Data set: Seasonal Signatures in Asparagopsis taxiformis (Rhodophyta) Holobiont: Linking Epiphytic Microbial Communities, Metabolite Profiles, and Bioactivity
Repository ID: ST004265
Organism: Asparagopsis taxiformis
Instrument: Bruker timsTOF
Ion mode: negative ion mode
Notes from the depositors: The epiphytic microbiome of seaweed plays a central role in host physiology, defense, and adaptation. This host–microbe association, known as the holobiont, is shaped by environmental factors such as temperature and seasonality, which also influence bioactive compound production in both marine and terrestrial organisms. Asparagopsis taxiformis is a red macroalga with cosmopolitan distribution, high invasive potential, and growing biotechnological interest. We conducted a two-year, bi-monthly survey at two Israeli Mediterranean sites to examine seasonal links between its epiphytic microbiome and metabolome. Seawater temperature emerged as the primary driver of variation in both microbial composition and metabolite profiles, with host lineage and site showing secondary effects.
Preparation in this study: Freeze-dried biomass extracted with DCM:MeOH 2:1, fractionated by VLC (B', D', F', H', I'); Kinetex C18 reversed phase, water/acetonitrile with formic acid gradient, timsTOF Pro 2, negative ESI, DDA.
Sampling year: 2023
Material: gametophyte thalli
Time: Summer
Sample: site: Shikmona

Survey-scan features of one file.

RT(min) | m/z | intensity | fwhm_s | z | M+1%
10.94 | 759.4432 | 2.6e3 | 28 | - | -
10.94 | 367.1626 | 2.6e3 | 70 | - | -
10.94 | 443.1419 | 2.5e3 | 60 | - | -
10.94 | 647.3062 | 2.0e3 | 41 | - | -
10.94 | 765.5559 | 1.9e3 | 26 | - | -
10.94 | 569.2833 | 1.8e3 | 40 | - | -
10.94 | 469.2867 | 1.7e3 | 57 | - | -
10.94 | 771.4427 | 1.7e3 | 23 | - | -
10.94 | 127.0015 | 1.6e3 | 47 | - | -
10.97 | 716.6111 | 7.0e3 | 70 | 1 | 52
10.97 | 461.3639 | 6.5e3 | 20 | - | -
10.97 | 719.4897 | 4.3e3 | 19 | 1 | 51
10.97 | 221.0673 | 4.2e3 | 58 | - | -
10.97 | 731.4437 | 3.8e3 | 37 | 1 | 53
10.97 | 815.5883 | 3.5e3 | 56 | 1 | 61
10.97 | 835.5588 | 2.8e3 | 11 | - | -
10.97 | 485.2709 | 2.8e3 | 60 | - | -
10.97 | 755.4257 | 2.2e3 | 32 | 1 | 77
10.97 | 585.3603 | 2.0e3 | 78 | - | -
10.97 | 822.5440 | 1.9e3 | 18 | - | -
10.97 | 864.5220 | 1.9e3 | 20 | - | -
10.97 | 681.6238 | 1.8e3 | 26 | - | -
10.97 | 253.0937 | 1.7e3 | 59 | - | -
11.00 | 647.5108 | 4.5e3 | 8 | - | -
11.00 | 174.8412 | 3.6e3 | 70 | - | -
11.00 | 723.4235 | 3.3e3 | 17 | - | -
11.00 | 705.4721 | 3.0e3 | 19 | - | -
11.00 | 141.0171 | 2.9e3 | 53 | - | -
11.00 | 735.5268 | 2.2e3 | 76 | - | -
11.00 | 645.5131 | 2.2e3 | 42 | - | -
11.00 | 917.4622 | 2.0e3 | 23 | - | -
11.00 | 298.2778 | 2.0e3 | 13 | - | -
11.00 | 779.5725 | 1.7e3 | 32 | - | -
11.00 | 614.3580 | 1.5e3 | 15 | - | -
11.03 | 172.8431 | 7.6e3 | 62 | - | -
11.03 | 913.5836 | 7.4e3 | 8 | - | -
11.03 | 442.8561 | 7.3e3 | 13 | 2 | 76
11.03 | 689.5033 | 5.2e3 | 8 | - | -
11.03 | 723.4543 | 4.3e3 | 93 | 1 | 60
11.03 | 170.8451 | 4.1e3 | 59 | - | -
